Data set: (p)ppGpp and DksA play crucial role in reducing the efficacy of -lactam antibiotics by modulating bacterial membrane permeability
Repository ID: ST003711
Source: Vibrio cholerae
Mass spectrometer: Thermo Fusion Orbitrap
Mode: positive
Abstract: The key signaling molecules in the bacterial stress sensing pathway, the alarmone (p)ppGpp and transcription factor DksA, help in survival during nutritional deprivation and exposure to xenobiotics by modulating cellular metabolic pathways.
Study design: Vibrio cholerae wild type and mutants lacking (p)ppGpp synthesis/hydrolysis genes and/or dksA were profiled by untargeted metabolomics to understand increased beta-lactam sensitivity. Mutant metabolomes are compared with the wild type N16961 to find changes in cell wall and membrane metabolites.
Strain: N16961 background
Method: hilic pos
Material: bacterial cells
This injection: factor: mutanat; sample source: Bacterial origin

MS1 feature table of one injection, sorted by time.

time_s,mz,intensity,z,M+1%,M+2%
273,452.2776,1.2e4,-,-,-
273,454.2930,1.1e4,-,-,-
273,495.2450,7.8e3,-,-,-
273,839.2888,7.6e3,-,-,-
273,690.5070,7.0e3,-,-,-
273,168.0656,6.6e3,-,-,-
273,328.1271,6.5e3,-,-,-
273,166.0724,6.4e3,-,-,-
273,235.1904,5.9e3,-,-,-
275,188.0706,6.2e4,1,15,-
275,247.2169,1.8e4,-,-,-
275,346.1974,1.7e4,-,-,-
275,243.0603,1.2e4,-,-,-
275,380.1817,8.9e3,-,-,-
275,123.0917,8.2e3,-,-,-
275,132.0831,7.2e3,-,-,-
275,451.1731,5.8e3,-,-,-
276,208.0137,4.0e4,-,-,-
276,374.2286,2.3e4,-,-,-
276,460.9625,1.8e4,-,-,-
276,189.1234,1.6e4,-,-,-
276,617.0777,1.2e4,-,-,-
276,133.0990,1.0e4,-,-,-
276,581.1009,1.0e4,-,-,-
276,307.0650,1.0e4,-,-,-
276,218.0924,9.5e3,-,-,-
276,219.0764,7.6e3,-,-,-
276,565.1268,6.9e3,-,-,-
278,323.0389,9.0e4,1,12,-
278,153.0407,7.8e4,-,-,-
278,136.1122,5.7e4,-,-,-
278,360.9948,2.3e4,-,-,-
278,192.0397,1.5e4,-,-,-
278,568.1745,1.4e4,-,-,-
278,232.0041,7.4e3,-,-,-
278,146.0601,6.9e3,-,-,-
278,175.0714,6.6e3,-,-,-
280,159.0917,7.6e4,1,13,-
280,361.0140,1.3e4,-,-,-
280,279.1339,1.1e4,-,-,-
280,125.1074,9.7e3,-,-,-
280,361.2164,8.5e3,-,-,-
282,162.0761,9.1e4,1,7,-
282,282.0834,7.0e4,-,-,-
282,158.0839,2.7e4,-,-,-
282,144.0656,2.0e4,-,-,-
282,156.0516,1.9e4,-,-,-
282,343.1554,1.8e4,-,-,-
282,130.0652,1.7e4,-,-,-
282,628.1321,1.6e4,-,-,-
282,757.0060,1.3e4,-,-,-
282,314.0732,1.1e4,-,-,-
282,706.0978,1.0e4,-,-,-
282,281.0996,9.9e3,-,-,-
282,337.0657,8.6e3,-,-,-
282,297.0942,6.4e3,-,-,-
283,320.0393,3.7e4,-,-,-
283,344.0368,3.6e4,1,14,-
283,307.0843,3.2e4,-,-,-
283,298.0782,2.9e4,-,-,-
283,663.1052,2.7e4,1,23,41
283,739.0347,2.5e4,-,-,-
283,417.2344,1.8e4,-,-,-
283,135.0302,1.8e4,-,-,-
283,284.0396,1.7e4,-,-,-
283,396.9909,1.6e4,-,-,-
283,338.0499,1.6e4,-,-,-
283,964.1686,1.5e4,1,53,-
283,286.0781,1.3e4,-,-,-
283,682.0797,1.1e4,-,-,-
283,810.9703,1.0e4,-,-,-
283,329.0840,8.1e3,-,-,-
283,304.0889,7.3e3,-,-,-
283,738.0406,7.2e3,-,-,-
283,103.0615,7.1e3,-,-,-
283,330.1045,6.8e3,-,-,-
283,314.1099,6.3e3,-,-,-
283,152.0336,6.1e3,-,-,-
283,102.0340,6.0e3,-,-,-
283,353.0607,5.7e3,-,-,-
285,323.0521,5.3e4,-,-,-
285,153.0538,4.7e4,-,-,-
285,183.0625,4.1e4,-,-,-
285,680.0826,2.3e4,-,-,-
285,313.0893,1.6e4,-,-,-
285,423.0065,1.5e4,-,-,-
285,598.1969,1.1e4,-,-,-
285,276.1556,9.5e3,-,-,-
285,284.3806,7.6e3,-,-,-
285,683.0746,6.7e3,-,-,-
287,300.0939,7.6e4,1,12,-
287,753.0117,5.2e4,-,-,-
287,198.0873,2.8e4,-,-,-
287,331.0999,1.2e4,-,-,-
287,334.1761,9.7e3,-,-,-
287,284.1546,7.9e3,-,-,-
287,168.0516,7.1e3,-,-,-
287,721.0639,6.9e3,-,-,-
287,336.0343,5.8e3,-,-,-
289,627.1285,5.9e4,-,-,-
